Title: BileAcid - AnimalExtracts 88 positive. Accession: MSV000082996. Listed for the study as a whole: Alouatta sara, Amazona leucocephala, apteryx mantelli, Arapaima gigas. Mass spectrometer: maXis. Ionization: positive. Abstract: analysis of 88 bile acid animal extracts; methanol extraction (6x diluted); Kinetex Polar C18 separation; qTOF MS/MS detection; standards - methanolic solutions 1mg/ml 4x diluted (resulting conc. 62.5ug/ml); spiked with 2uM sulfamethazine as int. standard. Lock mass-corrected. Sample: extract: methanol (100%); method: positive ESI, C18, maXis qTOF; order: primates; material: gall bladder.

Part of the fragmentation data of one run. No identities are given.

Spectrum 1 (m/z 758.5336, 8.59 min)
mz <- c(184.0732, 185.0748, 436.2792, 454.2922, 455.3000, 758.5354)
ab <- c(999, 43, 22, 494, 140, 293)

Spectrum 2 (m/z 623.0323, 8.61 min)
mz <- c(289.9432, 331.9542, 351.9601, 393.9698, 413.9773, 415.9716, 455.9861, 457.9840, 475.9937, 477.9903, 540.0057, 541.0083, 558.0172, 623.0327)
ab <- c(74, 118, 89, 227, 139, 140, 188, 64, 233, 398, 996, 107, 334, 999)

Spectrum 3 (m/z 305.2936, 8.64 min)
mz <- c(95.0618, 96.0612, 212.2343, 305.2966)
ab <- c(129, 43, 91, 999)

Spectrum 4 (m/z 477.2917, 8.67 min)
mz <- c(109.0985, 147.1142, 147.1370, 163.1139, 250.2469, 253.0417, 270.2973, 271.0524, 309.1058, 310.1094, 311.0996, 363.1662, 365.1697, 366.1663)
ab <- c(62, 152, 59, 54, 82, 999, 58, 133, 258, 89, 56, 69, 107, 59)

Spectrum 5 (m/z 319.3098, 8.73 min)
mz <- c(95.0628, 108.0701, 109.0747, 110.0775, 121.0798, 137.1047, 151.1190, 215.1040, 304.2824, 319.3120)
ab <- c(18, 62, 103, 24, 42, 54, 21, 21, 41, 999)

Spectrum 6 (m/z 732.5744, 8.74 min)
mz <- c(158.0812, 184.0716, 199.1453, 209.1325, 211.1475, 213.1596, 227.1425, 319.2422, 320.2473, 337.2530, 338.2568, 412.2850, 413.2888, 454.2855)
ab <- c(115, 235, 59, 117, 90, 90, 192, 310, 60, 668, 188, 999, 366, 63)

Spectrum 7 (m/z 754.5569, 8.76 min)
mz <- c(95.0853, 107.0857, 133.0983, 184.0743, 339.2659, 340.2733, 414.3092, 415.3040, 470.2872, 471.2920, 736.5525, 751.5366, 752.5440, 754.5568)
ab <- c(39, 68, 51, 341, 62, 42, 118, 51, 999, 295, 51, 47, 44, 629)

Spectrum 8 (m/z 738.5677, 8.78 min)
mz <- c(147.1172, 158.0826, 172.0985, 175.1449, 211.1467, 215.1771, 229.1591, 241.1901, 321.2562, 332.2365, 339.2700, 340.2704, 414.3011, 415.3040)
ab <- c(64, 73, 65, 84, 94, 110, 188, 66, 171, 80, 352, 160, 999, 376)

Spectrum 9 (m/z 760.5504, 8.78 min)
mz <- c(125.0021, 184.0731, 185.0742, 186.0740, 186.1143, 331.2544, 337.2504, 454.2932, 455.2968, 663.3996, 758.5585, 760.5504)
ab <- c(36, 999, 115, 30, 22, 21, 23, 417, 107, 20, 31, 220)

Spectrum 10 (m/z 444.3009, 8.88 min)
mz <- c(109.0978, 149.0251, 168.0587, 169.0639, 170.0730, 187.0305, 205.0418, 206.0179, 206.0472, 207.0390, 217.0399, 240.2669, 241.2683, 416.3018)
ab <- c(38, 52, 34, 90, 97, 58, 629, 34, 69, 165, 61, 999, 165, 62)

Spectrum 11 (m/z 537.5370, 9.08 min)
mz <- c(110.1016, 111.0788, 188.0982, 253.0353, 256.2573, 263.2403, 264.2711, 281.2977, 282.2787, 283.2838, 299.3078, 309.0983, 311.2952, 366.1614)
ab <- c(37, 72, 38, 63, 46, 34, 66, 92, 999, 344, 154, 35, 63, 46)

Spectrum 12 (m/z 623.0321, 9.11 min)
mz <- c(289.9435, 331.9532, 351.9592, 393.9711, 413.9774, 415.9742, 455.9868, 457.9836, 475.9930, 477.9885, 540.0068, 541.0065, 558.0170, 623.0333)
ab <- c(68, 110, 79, 237, 136, 136, 187, 55, 228, 371, 966, 118, 344, 999)

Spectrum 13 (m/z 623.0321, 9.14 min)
mz <- c(289.9433, 331.9540, 351.9603, 393.9703, 413.9775, 415.9724, 455.9870, 457.9850, 475.9934, 477.9895, 540.0062, 541.0088, 558.0170, 623.0321)
ab <- c(54, 102, 84, 198, 154, 138, 200, 62, 238, 375, 998, 111, 340, 999)

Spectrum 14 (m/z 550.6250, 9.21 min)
mz <- c(95.0862, 115.0876, 149.0672, 251.1231, 252.2691, 264.2722, 281.3029, 282.2799, 283.2797, 293.2672, 298.3468, 308.0320, 548.0589, 550.6246)
ab <- c(57, 52, 43, 45, 60, 50, 48, 198, 84, 44, 43, 55, 66, 999)

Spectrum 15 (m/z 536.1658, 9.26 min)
mz <- c(167.0551, 168.0569, 225.0413, 239.0959, 264.2699, 281.0496, 282.2785, 283.2821, 299.0615, 300.0615, 301.0606, 344.9758, 359.0287, 415.0351)
ab <- c(443, 99, 103, 135, 162, 137, 426, 118, 999, 195, 145, 211, 133, 131)

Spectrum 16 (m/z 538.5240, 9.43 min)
mz <- c(193.0437, 252.2699, 253.2673, 256.2601, 264.2679, 265.2731, 280.2650, 281.2910, 282.2792, 283.2806, 284.3037, 299.3048, 300.3038, 536.6227)
ab <- c(22, 88, 27, 34, 999, 132, 27, 112, 976, 185, 33, 107, 43, 26)

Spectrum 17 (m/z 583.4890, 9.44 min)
mz <- c(109.0996, 133.0861, 252.2705, 264.2683, 265.2502, 282.2752, 283.2839, 300.2879, 301.2920, 318.3101, 558.0074, 566.5389, 567.5634, 583.4929)
ab <- c(57, 52, 104, 438, 63, 360, 100, 131, 98, 79, 178, 97, 120, 999)

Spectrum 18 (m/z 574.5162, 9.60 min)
mz <- c(165.0971, 185.0065, 205.0134, 257.2317, 344.3545, 485.3541, 512.4015, 574.5206)
ab <- c(50, 54, 50, 54, 57, 51, 52, 999)

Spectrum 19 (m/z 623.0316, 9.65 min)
mz <- c(289.9437, 331.9546, 351.9608, 393.9698, 413.9766, 415.9731, 455.9877, 457.9838, 475.9939, 477.9898, 540.0062, 541.0079, 558.0173, 623.0330)
ab <- c(60, 118, 92, 195, 128, 156, 178, 61, 214, 360, 972, 121, 306, 999)

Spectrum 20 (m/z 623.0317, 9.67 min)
mz <- c(289.9427, 331.9531, 351.9613, 393.9711, 413.9777, 415.9714, 455.9869, 457.9819, 475.9932, 477.9903, 540.0062, 541.0084, 558.0170, 623.0316)
ab <- c(66, 106, 87, 203, 121, 143, 196, 61, 233, 360, 991, 92, 321, 999)

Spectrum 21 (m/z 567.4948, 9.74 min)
mz <- c(171.0260, 264.2633, 282.2773, 283.2873, 284.2937, 299.3057, 309.3307, 310.3115, 311.3147, 327.3386, 328.3430, 565.3962, 565.5793, 567.4972)
ab <- c(47, 62, 946, 195, 42, 93, 73, 755, 130, 60, 42, 48, 42, 999)

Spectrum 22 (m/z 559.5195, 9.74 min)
mz <- c(121.1020, 133.0852, 195.1191, 206.1027, 255.2336, 262.2533, 362.6842, 557.4227, 559.5153)
ab <- c(56, 101, 129, 62, 88, 52, 52, 93, 999)

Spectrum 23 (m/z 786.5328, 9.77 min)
mz <- c(124.0871, 125.0835, 439.2033, 495.2643, 496.2679, 551.3284, 552.3281, 553.3354, 607.3899, 608.3917, 609.3965, 663.4500, 664.4587, 665.4597)
ab <- c(999, 146, 71, 306, 137, 396, 174, 34, 372, 155, 44, 256, 114, 58)

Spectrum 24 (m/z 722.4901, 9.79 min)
mz <- c(439.2032, 440.2059, 495.2654, 496.2692, 497.2720, 551.3273, 552.3320, 553.3328, 607.3907, 608.3950, 609.3972, 663.4528, 664.4555, 685.4352)
ab <- c(142, 46, 860, 266, 42, 999, 344, 70, 775, 305, 54, 414, 183, 311)

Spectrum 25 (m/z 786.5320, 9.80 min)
mz <- c(123.0910, 124.0872, 125.0830, 264.2705, 439.2030, 495.2669, 496.2698, 551.3284, 552.3314, 553.3291, 607.3908, 608.3922, 663.4561, 664.4579)
ab <- c(44, 999, 282, 53, 42, 318, 87, 314, 144, 44, 283, 137, 145, 68)

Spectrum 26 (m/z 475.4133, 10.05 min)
mz <- c(107.0485, 121.0640, 147.0814, 149.0592, 150.0629, 163.1103, 164.1126, 189.1649, 205.1242, 218.0036, 472.3058)
ab <- c(999, 57, 62, 573, 64, 497, 108, 39, 83, 39, 41)

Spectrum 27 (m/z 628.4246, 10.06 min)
mz <- c(249.0797, 313.0728, 529.3122, 530.3259, 531.3221, 543.3343, 571.3677, 572.3722, 573.3702, 574.3684, 587.3958, 588.4017, 605.4115, 625.5335)
ab <- c(225, 139, 258, 450, 145, 134, 192, 999, 364, 350, 270, 262, 199, 136)

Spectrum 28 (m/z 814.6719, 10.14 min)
mz <- c(252.2646, 264.2699, 265.2732, 282.2781, 283.2853, 370.3711, 604.6013, 616.5497, 616.6110, 617.6057, 618.6128, 634.6109, 635.6072, 636.6288)
ab <- c(133, 999, 218, 83, 45, 45, 52, 38, 242, 85, 45, 134, 105, 43)

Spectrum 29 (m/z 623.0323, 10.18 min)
mz <- c(289.9422, 331.9528, 351.9580, 393.9698, 413.9769, 415.9729, 455.9877, 457.9763, 475.9933, 477.9894, 540.0062, 541.0105, 558.0148, 623.0317)
ab <- c(79, 100, 90, 255, 164, 143, 255, 65, 225, 365, 999, 98, 295, 943)

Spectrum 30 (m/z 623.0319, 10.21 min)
mz <- c(289.9417, 331.9523, 351.9607, 393.9691, 413.9767, 415.9716, 455.9869, 475.9919, 477.9883, 478.9911, 540.0063, 541.0085, 558.0165, 623.0316)
ab <- c(98, 128, 114, 223, 164, 165, 169, 252, 416, 54, 999, 130, 376, 920)
